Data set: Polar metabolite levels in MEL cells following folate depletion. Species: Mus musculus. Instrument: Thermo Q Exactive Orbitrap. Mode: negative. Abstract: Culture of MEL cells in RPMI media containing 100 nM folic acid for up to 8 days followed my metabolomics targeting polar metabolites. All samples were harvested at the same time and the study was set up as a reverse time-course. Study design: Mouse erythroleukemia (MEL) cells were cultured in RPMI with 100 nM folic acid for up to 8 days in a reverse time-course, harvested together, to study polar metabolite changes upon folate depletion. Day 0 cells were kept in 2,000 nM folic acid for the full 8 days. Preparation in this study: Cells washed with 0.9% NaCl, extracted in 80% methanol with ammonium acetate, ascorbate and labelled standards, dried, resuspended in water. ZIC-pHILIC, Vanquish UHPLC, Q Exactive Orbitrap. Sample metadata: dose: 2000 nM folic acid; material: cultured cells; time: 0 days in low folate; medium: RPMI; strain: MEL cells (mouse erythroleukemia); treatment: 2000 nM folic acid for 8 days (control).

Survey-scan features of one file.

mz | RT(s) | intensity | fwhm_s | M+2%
979.683 | 1143 | 4.0e5 | 7 | -
966.686 | 1143 | 4.0e5 | 9 | -
205.966 | 1143 | 3.9e5 | 18 | -
588.837 | 1143 | 3.8e5 | 24 | -
355.903 | 1143 | 3.8e5 | 26 | -
620.816 | 1143 | 3.7e5 | 16 | -
349.391 | 1143 | 3.1e5 | 18 | -
129.020 | 1143 | 3.0e5 | 30 | -
122.974 | 1143 | 2.9e5 | 28 | -
369.387 | 1143 | 2.9e5 | 27 | -
812.750 | 1143 | 2.4e5 | 23 | -
246.898 | 1143 | 2.3e5 | 31 | -
967.188 | 1143 | 2.3e5 | 10 | -
162.968 | 1143 | 2.1e5 | 34 | -
93.860 | 1143 | 1.2e5 | 17 | -
99.747 | 1143 | 1.0e5 | 18 | -
489.855 | 1144 | 4.8e5 | 7 | -
813.739 | 1144 | 4.1e5 | 16 | -
294.891 | 1144 | 3.7e5 | 16 | -
648.456 | 1144 | 3.6e5 | 13 | -
306.922 | 1144 | 3.5e5 | 26 | -
923.368 | 1144 | 3.5e5 | 16 | -
690.280 | 1144 | 3.3e5 | 16 | -
600.818 | 1144 | 3.3e5 | 26 | -
256.927 | 1144 | 3.1e5 | 30 | -
478.859 | 1144 | 3.0e5 | 10 | -
187.956 | 1144 | 2.8e5 | 23 | -
362.892 | 1144 | 2.7e5 | 30 | -
271.938 | 1144 | 2.6e5 | 20 | -
399.872 | 1144 | 2.4e5 | 18 | -
184.964 | 1144 | 1.9e5 | 30 | -
296.920 | 1144 | 1.8e5 | 16 | -
832.747 | 1144 | 1.8e5 | 11 | -
817.739 | 1144 | 1.6e5 | 18 | -
150.963 | 1144 | 1.5e5 | 38 | -
73.727 | 1144 | 1.1e5 | 21 | -
388.889 | 1146 | 4.9e5 | 27 | -
79.865 | 1146 | 4.9e5 | 23 | -
860.722 | 1146 | 4.8e5 | 20 | -
356.905 | 1146 | 4.8e5 | 26 | -
73.978 | 1146 | 4.1e5 | 21 | -
706.786 | 1146 | 3.8e5 | 24 | -
909.373 | 1146 | 3.6e5 | 16 | -
944.697 | 1146 | 3.3e5 | 23 | -
383.890 | 1146 | 3.3e5 | 26 | -
76.200 | 1146 | 3.2e5 | 21 | -
70.313 | 1146 | 3.0e5 | 21 | -
914.203 | 1146 | 3.0e5 | 10 | -
180.927 | 1146 | 2.9e5 | 35 | -
826.235 | 1146 | 2.9e5 | 10 | -
73.977 | 1146 | 2.7e5 | 30 | -
931.363 | 1146 | 2.7e5 | 27 | -
103.412 | 1146 | 2.6e5 | 20 | -
82.087 | 1146 | 2.6e5 | 26 | -
141.982 | 1146 | 2.5e5 | 28 | -
85.752 | 1146 | 2.4e5 | 26 | -
555.828 | 1146 | 2.3e5 | 27 | -
82.086 | 1146 | 2.2e5 | 28 | -
904.205 | 1146 | 2.2e5 | 20 | -
472.850 | 1146 | 2.1e5 | 34 | -
87.973 | 1146 | 2.0e5 | 27 | -
85.751 | 1146 | 1.8e5 | 27 | -
359.893 | 1146 | 1.7e5 | 34 | -
100.219 | 1146 | 1.5e5 | 31 | -
99.748 | 1146 | 1.5e5 | 13 | -
91.638 | 1147 | 4.9e5 | 27 | -
817.403 | 1147 | 4.3e5 | 13 | -
315.903 | 1147 | 3.7e5 | 16 | -
156.955 | 1147 | 3.5e5 | 24 | -
103.414 | 1147 | 3.4e5 | 23 | -
567.832 | 1147 | 3.1e5 | 24 | -
124.002 | 1147 | 3.0e5 | 34 | -
940.696 | 1147 | 3.0e5 | 17 | -
888.047 | 1147 | 3.0e5 | 21 | -
692.787 | 1147 | 2.3e5 | 26 | -
70.312 | 1147 | 2.2e5 | 30 | -
384.877 | 1147 | 2.2e5 | 18 | -
186.973 | 1147 | 2.0e5 | 34 | -
402.886 | 1147 | 1.9e5 | 28 | -
93.861 | 1147 | 1.9e5 | 20 | -
400.602 | 1147 | 1.6e5 | 26 | -
97.525 | 1147 | 1.6e5 | 16 | -
97.526 | 1147 | 1.5e5 | 11 | -
334.876 | 1148 | 5.1e5 | 34 | -
697.110 | 1148 | 5.0e5 | 17 | -
522.865 | 1148 | 4.9e5 | 24 | -
719.434 | 1148 | 4.8e5 | 23 | -
707.775 | 1148 | 4.7e5 | 21 | -
79.864 | 1148 | 3.5e5 | 26 | -
347.865 | 1148 | 3.2e5 | 28 | -
188.853 | 1148 | 2.1e5 | 35 | -
662.119 | 1148 | 2.1e5 | 10 | -
228.817 | 1148 | 2.0e5 | 31 | -
746.758 | 1148 | 2.0e5 | 24 | -
229.025 | 1148 | 1.9e5 | 24 | -
123.005 | 1148 | 1.9e5 | 37 | -
352.863 | 1148 | 1.8e5 | 30 | -
271.946 | 1148 | 1.2e5 | 9 | -
684.113 | 1150 | 4.5e5 | 17 | -
334.881 | 1150 | 4.4e5 | 24 | -
